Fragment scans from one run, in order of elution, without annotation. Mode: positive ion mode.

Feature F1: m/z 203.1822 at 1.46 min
m_z = [67.0141, 69.0239, 77.9980, 79.0089, 81.0233, 91.0090, 92.0098, 95.0403, 103.0056, 105.0208, 106.0237, 115.0031, 116.0117, 117.0214, 119.0364, 130.0440, 131.0341, 144.0435, 145.0462, 146.0485, 147.0646, 160.0589];
abundance = [28, 36, 17, 72, 37, 65, 18, 23, 34, 100, 18, 19, 26, 41, 38, 15, 50, 15, 46, 22, 18, 19];

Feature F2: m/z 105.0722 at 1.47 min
m_z = [49.9762, 50.9839, 51.9880, 53.0021, 64.9958, 66.0024, 74.8747, 76.9938, 79.0084, 88.9942, 91.0062];
abundance = [11, 100, 2, 5, 21, 5, 3, 27, 3, 2, 8];

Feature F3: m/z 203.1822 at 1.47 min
m_z = [55.0128, 67.0107, 76.9929, 79.0079, 82.0151, 91.0068, 93.0238, 95.0382, 96.0383, 105.0204, 107.0349, 115.0028, 116.0114, 117.0188, 119.0353, 122.0425, 129.0161, 130.0224, 131.0312, 145.0479, 159.0589, 175.0594];
abundance = [14, 17, 44, 28, 21, 62, 11, 20, 16, 100, 14, 13, 20, 13, 27, 13, 23, 13, 42, 27, 11, 14];

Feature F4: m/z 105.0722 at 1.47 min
m_z = [49.9763, 50.9833, 51.9848, 52.9985, 62.9810, 64.9970, 66.0036, 76.9943, 79.0081, 88.9907, 90.8636, 91.0058];
abundance = [10, 100, 3, 5, 3, 14, 2, 26, 1, 2, 2, 1];

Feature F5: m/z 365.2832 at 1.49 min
m_z = [67.0108, 71.0084, 81.0253, 105.0207, 107.0374, 119.0374, 121.0535, 125.0448, 143.0300, 145.0519, 147.0660, 149.0803, 157.0494, 159.0633, 160.0649, 169.0496, 171.0639, 177.0725, 183.0611, 199.0942, 211.0902, 213.1093];
abundance = [29, 49, 61, 71, 60, 39, 52, 59, 34, 38, 29, 28, 85, 100, 33, 46, 36, 54, 59, 45, 34, 57];

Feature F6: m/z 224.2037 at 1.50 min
m_z = [54.9784, 67.0123, 69.0266, 69.9840, 71.0035, 76.9935, 79.0103, 81.0246, 86.0503, 91.0077, 93.0229, 103.0043, 105.0206, 107.0365, 109.0129, 115.0032, 131.0342, 133.0466, 135.0642, 141.0237, 151.0564, 157.0480];
abundance = [32, 67, 30, 31, 39, 62, 78, 100, 25, 36, 86, 61, 94, 84, 31, 31, 30, 32, 25, 31, 34, 34];

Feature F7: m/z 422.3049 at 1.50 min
m_z = [55.0132, 58.0256, 69.0267, 71.0053, 72.0361, 75.9948, 81.0248, 83.0413, 95.0400, 107.0373, 109.0523, 119.0352, 124.0603, 125.0469, 142.0714, 157.0479, 159.0660, 160.0700, 173.0779, 197.0750, 201.1078, 269.1738];
abundance = [10, 15, 13, 37, 13, 100, 16, 9, 13, 29, 11, 28, 20, 37, 42, 24, 13, 10, 9, 14, 11, 14];

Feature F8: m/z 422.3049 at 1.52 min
m_z = [71.0046, 72.0367, 75.9941, 81.0221, 84.0332, 105.0196, 107.0355, 107.0475, 109.0530, 119.0351, 121.0525, 124.0603, 125.0425, 127.0598, 142.0697, 145.0473, 147.0645, 157.0471, 159.0611, 199.0949, 201.1093, 215.1245];
abundance = [91, 25, 100, 27, 37, 26, 60, 25, 53, 75, 43, 27, 39, 53, 51, 63, 48, 35, 94, 36, 92, 27];

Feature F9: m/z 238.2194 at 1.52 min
m_z = [55.0142, 56.0165, 58.0248, 69.0259, 71.0284, 72.0362, 79.0082, 81.0247, 84.0336, 91.0075, 93.0208, 94.0241, 95.0362, 103.0051, 105.0199, 107.0368, 119.0343, 122.0541, 147.0662, 161.0747, 165.0156, 221.1523];
abundance = [45, 21, 20, 25, 38, 47, 23, 52, 33, 92, 34, 16, 25, 21, 100, 29, 63, 19, 39, 24, 15, 22];

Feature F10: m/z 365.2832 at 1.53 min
m_z = [71.0046, 79.0080, 81.0237, 109.0500, 111.0325, 119.0335, 143.0331, 145.0482, 155.0295, 157.0480, 158.0484, 159.0643, 163.0577, 169.0469, 171.0619, 173.0766, 175.0566, 189.0726, 197.0759, 205.1009, 207.1156, 213.1084];
abundance = [38, 16, 25, 21, 24, 15, 30, 28, 24, 52, 26, 100, 15, 23, 45, 22, 17, 18, 22, 18, 25, 52];

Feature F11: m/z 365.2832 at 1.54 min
m_z = [57.0283, 69.0265, 71.0052, 81.0251, 93.0231, 107.0387, 109.0509, 119.0358, 121.0490, 125.0425, 131.0307, 143.0325, 147.0645, 157.0462, 159.0637, 160.0688, 161.0789, 169.0458, 171.0633, 211.0921, 213.1098, 214.1151];
abundance = [24, 66, 49, 35, 21, 37, 36, 62, 23, 33, 40, 36, 22, 100, 69, 23, 28, 27, 49, 41, 62, 24];

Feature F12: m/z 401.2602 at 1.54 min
m_z = [55.0141, 67.0099, 69.0284, 71.0048, 84.0352, 93.0222, 105.0210, 107.0384, 127.0595, 142.0712, 143.0328, 145.0491, 157.0471, 159.0623, 161.0766, 169.0483, 171.0611, 184.9819, 199.0930, 211.0966, 213.1097, 267.1544];
abundance = [18, 19, 19, 79, 23, 18, 27, 21, 52, 100, 32, 43, 60, 86, 17, 19, 44, 22, 58, 47, 77, 29];

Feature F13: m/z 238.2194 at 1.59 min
m_z = [55.0151, 56.9921, 57.0304, 67.0106, 69.0266, 70.0308, 72.0364, 76.9935, 79.0095, 81.0252, 91.0063, 93.0237, 95.0378, 103.0053, 105.0211, 106.0222, 109.0154, 109.0496, 117.0191, 119.0359, 121.0510, 135.0633];
abundance = [81, 36, 10, 29, 54, 16, 22, 57, 46, 100, 44, 68, 39, 17, 46, 10, 17, 13, 16, 29, 13, 17];

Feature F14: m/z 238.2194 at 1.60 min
m_z = [55.0134, 64.9974, 67.0104, 69.0273, 71.0069, 72.0355, 76.9949, 79.0097, 81.0238, 82.9993, 91.0063, 93.0238, 95.0387, 105.0222, 107.0360, 109.0519, 119.0354, 121.0508, 126.0047, 133.0511, 147.0657, 148.0661];
abundance = [100, 14, 23, 22, 24, 20, 13, 43, 71, 17, 54, 39, 69, 53, 36, 15, 36, 15, 15, 23, 32, 19];

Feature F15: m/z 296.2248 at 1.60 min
m_z = [67.0162, 73.9800, 79.0086, 81.0251, 91.0081, 93.0214, 95.0396, 96.0326, 105.0229, 107.0335, 109.0515, 120.0375, 121.0513, 123.0683, 133.0525, 145.0496, 147.0598, 149.0783, 189.1092, 190.1045, 191.1063, 232.1524];
abundance = [27, 25, 14, 27, 13, 15, 23, 14, 19, 13, 22, 11, 20, 12, 23, 12, 11, 23, 30, 100, 14, 22];

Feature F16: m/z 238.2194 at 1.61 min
m_z = [53.0006, 55.0140, 57.0294, 67.0119, 69.0282, 72.0373, 76.9930, 79.0089, 81.0230, 91.0058, 93.0224, 94.0269, 95.0028, 95.0392, 105.0211, 106.0258, 127.9975, 128.0079, 129.0163, 133.0514, 147.0628, 155.0309];
abundance = [19, 50, 15, 53, 26, 19, 49, 54, 100, 17, 19, 15, 14, 26, 97, 20, 16, 15, 22, 37, 27, 16];

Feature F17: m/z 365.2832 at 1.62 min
m_z = [55.0137, 71.0052, 72.0363, 81.0227, 84.0347, 105.0208, 107.0363, 109.0517, 110.0534, 119.0344, 124.0628, 125.0465, 131.0336, 135.0642, 136.0689, 142.0694, 143.0313, 145.0487, 157.0463, 159.0652, 171.0663, 213.1098];
abundance = [32, 63, 44, 45, 33, 75, 100, 28, 27, 30, 35, 30, 31, 77, 34, 48, 32, 49, 49, 81, 39, 26];

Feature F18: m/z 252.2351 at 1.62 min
m_z = [55.0134, 57.0244, 67.0106, 68.0081, 81.0241, 82.0186, 93.0214, 95.0372, 96.0325, 103.0020, 105.0212, 135.0631, 138.0739, 148.0591, 149.0783, 176.0883, 177.0928, 182.0133, 190.1091, 192.1214, 193.1221, 234.1685];
abundance = [19, 9, 18, 12, 28, 16, 12, 15, 10, 12, 12, 12, 18, 13, 14, 100, 17, 9, 13, 72, 29, 21];

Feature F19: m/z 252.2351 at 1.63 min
m_z = [55.0132, 69.0271, 81.0263, 82.0232, 91.0057, 96.0329, 105.0195, 107.0374, 109.0515, 110.0186, 110.0468, 123.0637, 134.0442, 135.0699, 150.0711, 176.0881, 177.0961, 190.1039, 191.1087, 192.1197, 234.1663, 235.1675];
abundance = [35, 15, 22, 17, 22, 38, 23, 29, 27, 17, 21, 32, 17, 17, 20, 76, 22, 17, 20, 100, 37, 17];

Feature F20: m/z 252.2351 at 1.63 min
m_z = [56.0099, 67.0121, 69.0266, 70.9705, 79.0084, 81.0236, 93.0232, 96.0331, 105.0199, 107.0339, 109.0530, 110.0480, 135.0653, 148.0606, 149.0710, 176.0883, 177.0938, 190.1015, 191.1132, 192.1196, 193.1263, 234.1660];
abundance = [11, 24, 10, 10, 17, 31, 22, 16, 16, 22, 10, 9, 10, 8, 10, 100, 14, 13, 10, 56, 11, 22];

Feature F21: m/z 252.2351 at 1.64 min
m_z = [56.0121, 67.0104, 70.0212, 76.9959, 79.0092, 81.0250, 84.0352, 91.0086, 96.0325, 105.0226, 107.0359, 109.0516, 110.0449, 111.0508, 121.0518, 148.0565, 150.0721, 161.0852, 176.0910, 192.1200, 193.1198, 234.1672];
abundance = [17, 37, 31, 20, 59, 47, 18, 20, 24, 25, 44, 20, 28, 18, 19, 15, 24, 17, 100, 61, 16, 43];

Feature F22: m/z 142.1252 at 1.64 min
m_z = [49.9754, 55.0128, 56.0089, 57.0280, 57.9862, 58.0233, 62.9817, 64.9934, 70.0214, 71.0050, 76.9944, 82.0193, 84.0348, 91.0117, 103.0079, 110.0393, 115.0031, 117.0182, 127.0017, 128.0092, 129.0151, 130.0236];
abundance = [10, 10, 39, 55, 15, 18, 13, 18, 35, 13, 49, 12, 34, 20, 12, 10, 100, 15, 34, 57, 12, 11];

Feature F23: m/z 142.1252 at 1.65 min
m_z = [53.9939, 55.0134, 56.0074, 57.0154, 57.0268, 60.9675, 64.9958, 69.0123, 71.0085, 76.9904, 78.0000, 82.0186, 84.0321, 96.0316, 103.0059, 115.0041, 116.0104, 117.0138, 127.0021, 128.0114, 129.0162, 130.0153];
abundance = [18, 80, 90, 19, 33, 17, 46, 19, 27, 24, 23, 35, 31, 21, 18, 100, 17, 19, 20, 38, 51, 20];

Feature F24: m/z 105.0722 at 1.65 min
m_z = [49.9761, 50.9838, 51.9779, 51.9862, 52.9971, 61.9741, 64.9962, 66.0025, 73.9714, 76.9952, 77.8727, 78.0006, 79.0086, 88.8885, 91.0091, 100.9950, 103.0059];
abundance = [39, 100, 3, 4, 9, 2, 25, 4, 6, 36, 2, 5, 2, 1, 8, 3, 4];

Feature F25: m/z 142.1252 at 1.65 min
m_z = [52.9984, 55.0147, 56.0108, 57.0312, 58.0233, 62.9788, 64.9966, 66.0026, 67.0123, 69.0147, 70.0205, 71.0034, 72.0348, 77.9999, 84.0312, 88.9906, 90.0012, 91.0076, 103.0059, 115.0056, 116.0035, 128.0072];
abundance = [6, 78, 62, 44, 55, 79, 57, 9, 92, 36, 43, 26, 14, 46, 19, 3, 31, 10, 16, 100, 46, 79];

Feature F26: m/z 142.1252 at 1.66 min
m_z = [52.9993, 55.0129, 56.0088, 57.0261, 58.0241, 62.9405, 62.9790, 64.9956, 67.0083, 70.0222, 72.0086, 76.9952, 78.0024, 79.0071, 82.9887, 84.0344, 91.0066, 98.0495, 101.9981, 105.0223, 115.0073, 128.0100];
abundance = [48, 49, 95, 32, 55, 15, 25, 55, 35, 98, 22, 52, 30, 15, 14, 59, 84, 35, 21, 28, 99, 100];

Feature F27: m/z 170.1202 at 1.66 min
m_z = [52.9995, 55.0149, 56.0093, 57.0290, 58.0293, 69.0123, 76.9955, 81.0293, 84.0340, 85.0352, 91.0067, 94.0166, 99.0189, 101.9949, 105.0195, 128.0123, 129.0129, 129.0236, 141.0170, 142.0256, 144.0283, 154.0220];
abundance = [73, 100, 40, 37, 34, 23, 30, 29, 73, 22, 55, 33, 22, 36, 37, 68, 28, 35, 31, 28, 31, 24];

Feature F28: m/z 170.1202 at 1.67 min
m_z = [55.0124, 56.0089, 57.0267, 64.9953, 67.0117, 68.0043, 71.0053, 72.0087, 81.0110, 84.0355, 88.9938, 91.0056, 92.0068, 110.0393, 115.0040, 117.0172, 121.9927, 128.0147, 141.0160, 142.0246, 143.0344, 152.0088];
abundance = [18, 46, 44, 49, 49, 24, 49, 20, 36, 36, 17, 100, 22, 28, 29, 19, 15, 29, 69, 24, 13, 15];

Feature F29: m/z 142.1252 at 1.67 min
m_z = [50.9834, 53.9933, 55.0129, 56.0100, 64.9948, 69.0152, 70.0238, 74.9782, 76.9931, 81.0067, 82.0181, 84.0357, 88.9905, 91.0084, 92.0087, 101.9970, 105.0226, 115.0032, 116.0072, 127.0009, 128.0085, 129.0129];
abundance = [40, 14, 52, 21, 53, 39, 42, 17, 50, 29, 27, 19, 29, 31, 15, 17, 17, 100, 45, 96, 62, 34];

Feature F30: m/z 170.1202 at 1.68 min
m_z = [55.0151, 57.0290, 64.9957, 67.0131, 71.0108, 82.0189, 84.0366, 85.0142, 91.0092, 94.0186, 100.0268, 115.0043, 127.0081, 128.0078, 129.0231, 131.0345, 141.0200, 144.0298, 156.0253, 157.0056];
abundance = [55, 24, 67, 54, 14, 43, 35, 15, 100, 10, 32, 17, 8, 23, 30, 20, 26, 16, 16, 3];

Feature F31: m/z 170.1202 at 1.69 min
m_z = [53.9921, 55.0154, 56.0093, 57.0281, 64.9958, 66.9980, 71.0027, 76.9900, 77.9966, 79.0075, 84.0343, 91.0057, 95.0182, 97.0127, 105.0192, 109.0368, 113.9942, 115.0020, 116.0141, 128.0160, 155.0296];
abundance = [35, 74, 60, 24, 49, 20, 53, 47, 17, 69, 100, 17, 22, 14, 32, 20, 13, 10, 6, 13, 4];

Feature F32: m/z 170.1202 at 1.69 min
m_z = [52.9984, 55.0144, 56.0104, 56.0178, 57.0140, 57.0283, 67.0107, 69.0274, 70.0212, 71.0055, 76.9924, 79.0092, 84.0346, 91.0080, 93.0123, 94.0156, 103.0129, 104.0150, 107.0402, 115.0036, 128.0121, 129.0199];
abundance = [46, 45, 55, 26, 33, 18, 34, 43, 50, 22, 52, 100, 40, 27, 25, 26, 22, 23, 24, 77, 43, 27];

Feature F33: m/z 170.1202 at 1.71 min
m_z = [53.9917, 55.0139, 56.0073, 57.0076, 58.0233, 67.0129, 71.0051, 76.9922, 79.0085, 84.0394, 85.9964, 91.0059, 92.0090, 105.0157, 108.0347, 115.0072, 116.0111, 128.0090, 129.0162, 131.0333, 141.0173, 155.0341];
abundance = [20, 42, 40, 41, 23, 28, 20, 27, 34, 42, 37, 100, 27, 25, 22, 58, 24, 62, 53, 30, 58, 25];

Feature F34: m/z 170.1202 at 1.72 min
m_z = [50.9838, 55.0163, 57.0164, 58.0229, 67.0114, 68.0076, 70.0212, 72.0349, 76.9934, 78.0007, 81.0244, 91.0065, 105.0208, 107.0360, 115.0063, 116.0112, 127.0026, 128.0148, 141.0163, 142.0236, 156.0378, 157.0304];
abundance = [35, 54, 22, 32, 44, 30, 23, 23, 36, 24, 43, 64, 42, 36, 39, 30, 54, 100, 43, 40, 29, 28];

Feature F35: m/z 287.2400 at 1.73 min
m_z = [55.0138, 67.0105, 69.0259, 79.0103, 81.0224, 91.0083, 93.0214, 94.0242, 95.0145, 105.0210, 106.0249, 107.0365, 115.0071, 119.0360, 130.0261, 139.0206, 143.0312, 145.0483, 146.0531, 147.0630, 159.0623, 200.0848];
abundance = [16, 36, 12, 17, 43, 36, 11, 10, 10, 100, 27, 15, 28, 39, 27, 10, 14, 23, 11, 17, 22, 14];

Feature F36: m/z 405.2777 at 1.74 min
m_z = [55.0145, 58.0241, 69.0271, 71.0062, 75.9952, 81.0243, 93.0228, 105.0210, 107.0367, 109.0532, 119.0358, 125.0454, 126.0494, 131.0316, 145.0471, 147.0674, 149.0786, 159.0618, 173.0782, 185.0753, 211.0919, 215.1271];
abundance = [4, 6, 6, 9, 100, 12, 24, 10, 7, 9, 14, 10, 5, 14, 10, 8, 5, 14, 6, 5, 5, 5];

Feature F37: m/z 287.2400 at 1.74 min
m_z = [55.0131, 69.0267, 69.0348, 71.0064, 79.0126, 81.0245, 91.0079, 97.0151, 97.0277, 105.0205, 117.0202, 119.0356, 130.0241, 131.0318, 133.0509, 134.0469, 142.0276, 145.0455, 148.0460, 156.0424, 159.0650, 214.0617];
abundance = [38, 49, 24, 19, 19, 45, 45, 14, 14, 100, 37, 84, 15, 24, 19, 28, 35, 31, 27, 16, 13, 21];

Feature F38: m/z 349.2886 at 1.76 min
m_z = [55.0126, 69.0265, 71.0047, 81.0246, 84.0338, 91.0058, 93.0228, 98.0142, 105.0218, 107.0369, 109.0513, 119.0352, 131.0345, 133.0484, 135.0722, 145.0473, 157.0474, 159.0634, 160.0649, 161.0843, 173.0822, 185.0755];
abundance = [53, 54, 58, 76, 32, 41, 45, 45, 97, 40, 62, 76, 61, 93, 43, 58, 33, 100, 41, 33, 38, 77];

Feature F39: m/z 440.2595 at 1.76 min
m_z = [71.0069, 82.0218, 95.0348, 105.0223, 107.0350, 111.0681, 119.0346, 127.0613, 131.0315, 142.0167, 145.0485, 157.0441, 159.0641, 175.0570, 185.0462, 187.0947, 195.0640, 198.0853, 201.0670, 211.0915, 215.0962, 229.1018];
abundance = [49, 52, 68, 78, 45, 47, 82, 60, 59, 48, 100, 70, 79, 52, 60, 65, 53, 52, 46, 84, 82, 100];

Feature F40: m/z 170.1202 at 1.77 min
m_z = [50.9834, 55.0154, 57.0295, 58.0243, 64.9992, 67.0112, 68.9522, 70.0214, 76.9958, 79.0081, 84.0374, 91.0067, 92.0132, 94.0198, 96.0283, 115.0038, 127.0005, 128.0098, 129.0180, 141.0211, 155.0304, 156.0256];
abundance = [22, 68, 30, 22, 30, 35, 26, 30, 50, 20, 43, 100, 23, 19, 17, 58, 36, 94, 85, 59, 20, 21];

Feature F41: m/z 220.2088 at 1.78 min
m_z = [55.0139, 58.0238, 59.0254, 64.9953, 67.0100, 70.0207, 76.9922, 79.0079, 81.0245, 91.0061, 92.0104, 93.0224, 96.0334, 105.0210, 108.0328, 109.0343, 110.0464, 119.0336, 121.0503, 122.0443, 133.0494, 135.0676];
abundance = [46, 100, 9, 6, 8, 8, 10, 6, 6, 26, 6, 10, 13, 13, 7, 6, 13, 17, 8, 8, 8, 6];

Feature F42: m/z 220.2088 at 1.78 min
m_z = [55.0131, 58.0235, 67.0122, 79.0081, 81.0251, 91.0054, 93.0256, 95.0388, 96.0301, 96.0407, 97.0516, 103.0038, 105.0219, 106.0251, 107.0357, 108.0286, 110.0465, 119.0347, 121.0507, 122.0465, 134.0432, 148.0571];
abundance = [100, 98, 27, 29, 11, 34, 11, 16, 18, 13, 12, 10, 38, 18, 13, 34, 9, 17, 22, 10, 9, 9];

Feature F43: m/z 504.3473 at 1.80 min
m_z = [71.0040, 81.0224, 82.0180, 83.9968, 84.0345, 105.0192, 107.0359, 109.0529, 125.0442, 127.0603, 135.0632, 142.0706, 143.0726, 156.0132, 157.0139, 157.0509, 159.0618, 184.0058, 201.1082, 213.1088, 215.1249, 269.1696];
abundance = [8, 6, 7, 9, 5, 7, 6, 18, 11, 15, 5, 36, 9, 100, 7, 7, 13, 21, 7, 6, 5, 5];

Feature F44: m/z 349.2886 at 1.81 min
m_z = [55.0123, 57.0285, 69.0281, 71.0045, 79.0080, 81.0240, 83.0417, 95.0370, 105.0194, 107.0369, 109.0533, 119.0335, 121.0495, 133.0490, 145.0509, 146.0517, 147.0673, 148.0694, 159.0631, 160.0720, 201.1084, 215.1177];
abundance = [18, 25, 60, 100, 34, 87, 24, 59, 16, 29, 97, 53, 21, 19, 24, 16, 21, 17, 90, 31, 30, 16];

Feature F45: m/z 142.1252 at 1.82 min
m_z = [52.9996, 55.0125, 56.0061, 57.0267, 58.0240, 59.0313, 65.9974, 71.0029, 76.9948, 78.0002, 79.0088, 84.0336, 85.0353, 88.9936, 91.0067, 101.9973, 109.0382, 115.0050, 116.0081, 117.0256, 125.9931, 128.0090];
abundance = [21, 45, 22, 34, 25, 27, 20, 19, 100, 29, 32, 36, 27, 14, 20, 15, 14, 41, 39, 15, 20, 25];

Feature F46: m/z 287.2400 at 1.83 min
m_z = [55.0129, 69.0257, 71.0044, 76.9959, 79.0058, 81.0250, 82.0253, 91.0075, 93.0221, 95.0400, 105.0206, 109.0516, 117.0228, 119.0327, 121.0523, 134.0499, 143.0393, 144.0404, 145.0490, 147.0660, 156.0354, 160.0701];
abundance = [38, 38, 18, 17, 15, 30, 13, 46, 19, 23, 100, 17, 15, 65, 16, 13, 12, 17, 12, 19, 15, 20];

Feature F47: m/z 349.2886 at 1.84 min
m_z = [67.0108, 69.0276, 71.0049, 72.0357, 81.0246, 91.0078, 93.0251, 95.0377, 105.0229, 107.0383, 109.0522, 119.0356, 121.0493, 127.0600, 145.0487, 147.0674, 157.0442, 159.0650, 160.0684, 201.1111, 213.1109, 215.1255];
abundance = [28, 25, 86, 16, 85, 14, 24, 34, 42, 32, 100, 35, 37, 37, 31, 18, 26, 34, 21, 29, 15, 22];

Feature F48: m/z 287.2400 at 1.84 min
m_z = [55.0130, 56.9923, 67.0115, 68.0161, 69.0263, 71.0048, 81.0254, 91.0065, 95.0374, 105.0213, 107.0349, 109.0508, 117.0193, 119.0348, 121.0512, 131.0333, 133.0489, 141.0193, 145.0476, 157.0470, 161.0427, 232.1124];
abundance = [81, 21, 40, 22, 39, 36, 58, 100, 35, 30, 30, 19, 62, 77, 19, 33, 23, 19, 35, 22, 31, 23];

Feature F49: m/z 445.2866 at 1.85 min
m_z = [61.9806, 70.0225, 71.0040, 90.0076, 107.0361, 109.0507, 125.0452, 127.0606, 131.0318, 137.0424, 142.0697, 143.0319, 145.0493, 157.0452, 159.0634, 169.0484, 171.0624, 183.0640, 197.0787, 199.0937, 211.0962, 213.1088];
abundance = [44, 38, 73, 76, 22, 24, 29, 100, 18, 17, 47, 18, 28, 70, 62, 35, 29, 40, 24, 49, 18, 50];

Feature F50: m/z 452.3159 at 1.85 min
m_z = [69.0252, 71.0049, 105.0200, 107.0359, 117.0219, 119.0325, 121.0547, 127.0600, 133.0490, 135.0704, 145.0476, 157.0479, 159.0645, 175.0885, 177.0704, 199.0932, 200.0957, 211.0941, 213.1090, 267.1563, 285.1682, 302.1889];
abundance = [21, 32, 31, 23, 23, 14, 14, 15, 14, 17, 20, 22, 30, 14, 16, 100, 15, 22, 33, 36, 15, 30];

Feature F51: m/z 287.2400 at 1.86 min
m_z = [50.9845, 55.0151, 67.0105, 69.0262, 71.0046, 76.9924, 79.0091, 81.0242, 82.0241, 91.0066, 105.0201, 118.0187, 119.0348, 129.0121, 131.0337, 133.0476, 143.0282, 145.0502, 159.0626, 160.0704, 171.0659, 280.8295];
abundance = [14, 24, 24, 30, 22, 31, 25, 35, 13, 33, 100, 22, 37, 18, 15, 18, 19, 16, 13, 12, 22, 17];

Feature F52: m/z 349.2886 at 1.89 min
m_z = [69.0272, 71.0046, 72.0368, 81.0246, 93.0226, 95.0368, 105.0219, 107.0364, 109.0507, 119.0346, 121.0503, 125.0451, 131.0350, 133.0501, 145.0500, 147.0656, 157.0450, 159.0668, 160.0711, 161.0802, 173.0791, 188.1021];
abundance = [74, 64, 31, 53, 32, 36, 55, 49, 100, 56, 39, 47, 28, 23, 50, 38, 45, 55, 26, 60, 26, 26];

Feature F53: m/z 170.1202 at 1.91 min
m_z = [54.9759, 55.0121, 57.0295, 58.0309, 64.9982, 71.0244, 72.0374, 76.9920, 78.0822, 79.0053, 83.0201, 91.0047, 103.0111, 104.8786, 108.0320, 115.0026, 128.0085, 131.0117, 141.0171, 142.0308, 145.0426, 155.0350];
abundance = [27, 36, 44, 24, 52, 5, 5, 15, 6, 41, 16, 15, 9, 6, 8, 35, 8, 29, 100, 39, 14, 31];

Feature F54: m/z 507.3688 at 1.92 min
m_z = [60.0131, 70.0217, 84.0334, 95.0109, 95.0363, 96.0324, 102.0075, 112.0381, 123.0649, 140.0282, 141.0509, 144.0458, 149.0788, 183.0265, 197.0367, 199.0515, 205.1419, 241.0749, 258.0980, 269.0705, 270.0725, 345.2346];
abundance = [11, 86, 12, 12, 13, 38, 10, 38, 21, 16, 9, 9, 17, 9, 11, 100, 12, 12, 13, 63, 17, 34];

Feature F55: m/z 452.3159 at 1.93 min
m_z = [61.9808, 70.0214, 71.0052, 72.0386, 107.0374, 131.0368, 142.0354, 157.0501, 159.0655, 171.0619, 183.0625, 185.0806, 197.0775, 199.0926, 211.0910, 213.1120, 231.1175, 261.1358, 267.1626, 285.1649, 374.2372, 391.2520];
abundance = [61, 60, 45, 30, 50, 46, 27, 37, 49, 38, 28, 63, 78, 100, 36, 49, 33, 29, 32, 38, 29, 39];

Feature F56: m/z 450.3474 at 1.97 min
m_z = [55.0136, 57.0025, 69.0247, 70.0211, 71.0036, 71.0231, 96.0369, 98.0483, 99.0505, 109.0511, 114.0518, 130.0460, 135.0669, 141.0511, 142.0334, 143.0360, 149.0759, 157.0557, 157.0898, 202.0821, 212.0477, 213.0481];
abundance = [10, 8, 8, 72, 8, 14, 8, 80, 9, 20, 32, 17, 8, 11, 100, 7, 8, 8, 14, 8, 33, 10];

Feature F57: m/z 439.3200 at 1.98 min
m_z = [72.9828, 81.0245, 95.0368, 98.0125, 105.0209, 109.0513, 111.0306, 123.0656, 133.0485, 135.0626, 147.0647, 149.0787, 151.0556, 161.0776, 162.0593, 189.1105, 190.1115, 207.1178, 232.1492, 233.1566, 250.1610, 251.1643];
abundance = [4, 5, 6, 10, 4, 7, 5, 7, 8, 5, 5, 6, 4, 6, 12, 23, 4, 7, 21, 3, 100, 23];

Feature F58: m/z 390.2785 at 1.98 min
m_z = [56.0096, 69.0271, 72.0352, 79.0084, 81.0249, 83.0146, 93.0215, 95.0376, 96.0310, 98.0504, 107.0354, 109.0501, 111.0031, 121.0493, 123.0644, 135.0659, 142.9928, 149.0775, 150.0811, 157.0105, 158.0385, 186.0337];
abundance = [36, 42, 24, 19, 53, 31, 74, 65, 13, 12, 100, 45, 21, 33, 26, 21, 28, 43, 13, 18, 14, 53];

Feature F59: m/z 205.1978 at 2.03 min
m_z = [55.0142, 56.0145, 59.0117, 66.0029, 67.0120, 68.0157, 69.0259, 76.9931, 79.0093, 81.0241, 82.0337, 83.0412, 91.0062, 92.0108, 93.0223, 94.0305, 95.0360, 105.0190, 106.0283, 119.0311, 122.0553, 134.0527];
abundance = [96, 5, 5, 7, 38, 6, 19, 69, 67, 81, 8, 12, 100, 14, 40, 13, 23, 10, 5, 5, 7, 8];

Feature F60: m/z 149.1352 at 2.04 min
m_z = [50.9842, 52.9987, 55.0139, 57.0177, 61.9715, 64.9961, 65.9969, 67.0127, 76.9947, 77.9997, 79.0092, 80.0138, 81.0236, 82.0244, 91.0083, 92.0090, 93.0234, 95.0336, 103.0050, 104.0116, 105.0193, 106.0266];
abundance = [26, 7, 37, 2, 2, 30, 8, 4, 100, 13, 44, 3, 10, 3, 52, 3, 17, 2, 3, 4, 6, 7];

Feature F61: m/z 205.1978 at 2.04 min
m_z = [52.9973, 55.0138, 57.0299, 64.9964, 67.0118, 68.0125, 69.0258, 71.0440, 76.9926, 77.9956, 79.0085, 81.0249, 91.0062, 92.0112, 93.0220, 94.0254, 95.0374, 105.0208, 106.0281, 107.0357, 108.0393, 121.0499];
abundance = [5, 72, 5, 17, 42, 4, 10, 16, 70, 10, 100, 38, 64, 14, 39, 7, 12, 26, 5, 23, 15, 15];

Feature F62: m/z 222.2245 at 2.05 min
m_z = [52.9963, 55.0135, 56.0141, 67.0106, 69.0252, 72.0358, 73.0404, 76.9944, 79.0086, 80.0149, 81.0245, 91.0074, 93.0219, 94.0268, 95.0369, 105.0199, 106.0248, 107.0361, 109.0504, 121.0528, 123.0676, 149.0771];
abundance = [11, 100, 9, 53, 17, 65, 10, 37, 28, 11, 75, 25, 69, 9, 27, 12, 10, 27, 15, 9, 11, 18];

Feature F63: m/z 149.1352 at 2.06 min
m_z = [50.9828, 51.9921, 52.9971, 55.0129, 56.0086, 64.9956, 67.0105, 69.0257, 76.9936, 77.9957, 79.0092, 80.0163, 81.0250, 91.0075, 92.0093, 93.0227, 102.0008, 105.0175];
abundance = [13, 2, 4, 35, 5, 36, 12, 2, 100, 16, 21, 4, 7, 58, 13, 17, 2, 5];

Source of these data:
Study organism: Marine sponges, algae and tunicates
Study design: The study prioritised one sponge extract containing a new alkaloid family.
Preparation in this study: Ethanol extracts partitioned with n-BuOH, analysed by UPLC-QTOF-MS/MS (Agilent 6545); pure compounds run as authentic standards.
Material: marine sponge n-BuOH extract
Extract: n-BuOH partition of EtOH extract
Method: UPLC-QTOF MS/MS, Agilent 6545
Study: Marine Specimens Lab
